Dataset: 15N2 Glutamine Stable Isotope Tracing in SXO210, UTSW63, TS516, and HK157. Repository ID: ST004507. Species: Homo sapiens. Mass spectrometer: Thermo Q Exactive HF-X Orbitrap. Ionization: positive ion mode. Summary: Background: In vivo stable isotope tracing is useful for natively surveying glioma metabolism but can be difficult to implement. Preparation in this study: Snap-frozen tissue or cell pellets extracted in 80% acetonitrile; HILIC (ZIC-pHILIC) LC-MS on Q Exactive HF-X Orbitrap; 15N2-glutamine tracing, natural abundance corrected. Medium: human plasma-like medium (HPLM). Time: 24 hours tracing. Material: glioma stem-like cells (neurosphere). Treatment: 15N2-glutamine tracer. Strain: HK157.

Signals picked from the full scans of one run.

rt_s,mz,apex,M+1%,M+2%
662,252.971,1.2e5,-,-
662,258.979,4.8e4,-,-
662,131.090,3.6e4,-,-
663,236.997,1.4e5,-,-
663,274.953,5.0e4,-,-
663,90.074,4.8e4,-,-
663,215.015,3.8e4,-,-
663,254.979,3.0e4,-,-
663,270.021,2.6e4,-,-
664,160.901,4.1e5,-,-
664,399.143,4.1e4,-,-
664,196.877,2.7e4,-,-
667,89.072,3.6e4,-,-
667,72.044,3.6e4,-,-
668,136.061,1.6e5,-,-
668,558.787,2.5e4,-,-
670,446.082,5.0e4,-,-
670,90.074,3.4e4,-,-
671,424.100,1.0e5,23,-
671,109.101,2.8e4,-,-
671,283.848,2.7e4,-,-
671,322.991,2.5e4,-,-
671,341.002,2.5e4,-,-
673,141.113,1.9e5,-,-
673,156.980,4.4e4,-,-
673,328.074,4.1e4,-,-
673,164.128,3.7e4,-,-
673,344.048,2.9e4,-,-
674,90.074,5.2e4,-,-
674,306.092,3.9e4,-,-
674,286.848,3.3e4,-,-
674,284.847,3.3e4,-,-
675,122.083,1.1e5,-,-
675,302.822,2.8e4,-,-
675,240.093,2.7e4,-,-
677,203.150,3.3e5,-,-
677,132.076,1.8e5,-,-
678,529.983,3.7e4,-,-
680,109.101,3.0e4,-,-
681,204.153,2.8e4,-,-
682,185.049,2.9e4,-,-
682,338.340,2.3e4,-,-
683,312.899,2.4e4,-,-
684,175.118,2.9e4,-,-
685,298.186,1.5e5,13,-
687,239.113,5.0e4,-,-
688,561.952,5.2e4,-,-
688,316.949,2.6e4,-,-
689,403.178,2.8e4,-,-
689,85.028,2.6e4,-,-
690,545.978,1.8e5,-,-
690,567.960,6.9e4,-,-
690,545.965,5.5e4,-,-
690,563.976,5.3e4,-,-
690,207.017,5.0e4,-,-
690,586.991,4.8e4,-,-
690,583.934,4.1e4,-,-
690,357.980,2.8e4,-,-
690,268.131,2.4e4,-,-
690,114.892,2.4e4,-,-
691,189.159,4.4e5,8,-
691,152.056,2.8e4,-,-
691,589.941,2.8e4,-,-
691,470.850,2.6e4,-,-
693,218.149,6.2e4,-,-
693,605.915,2.8e4,-,-
694,179.128,3.3e4,-,-
695,320.872,5.9e4,-,-
695,432.084,2.6e4,-,-
696,369.248,1.2e5,25,-
696,146.925,4.6e4,-,-
696,646.984,3.6e4,-,-
696,567.947,2.8e4,-,-
696,341.017,2.7e4,-,-
696,293.097,2.4e4,-,-
697,603.021,1.6e5,18,-
697,97.028,1.1e5,-,-
697,625.003,9.1e4,-,-
697,618.995,7.3e4,-,-
697,598.065,7.1e4,-,-
697,662.957,4.5e4,-,-
698,405.008,4.6e5,8,-
698,76.075,1.1e5,-,-
698,422.034,3.5e4,-,-
698,171.131,2.4e4,-,-
701,640.976,6.4e4,-,-
701,426.989,5.8e4,-,-
701,250.037,3.9e4,-,-
701,195.122,3.3e4,-,-
702,78.955,2.7e5,-,-
702,185.128,6.3e4,-,-
702,224.829,5.4e4,-,-
702,107.085,2.7e4,-,-
703,341.002,7.2e4,-,-
703,357.248,6.0e4,-,-
703,243.157,4.2e4,-,-
703,362.984,3.5e4,-,-
703,118.088,2.9e4,-,-
704,338.340,3.2e4,-,-
704,299.060,3.1e4,-,-
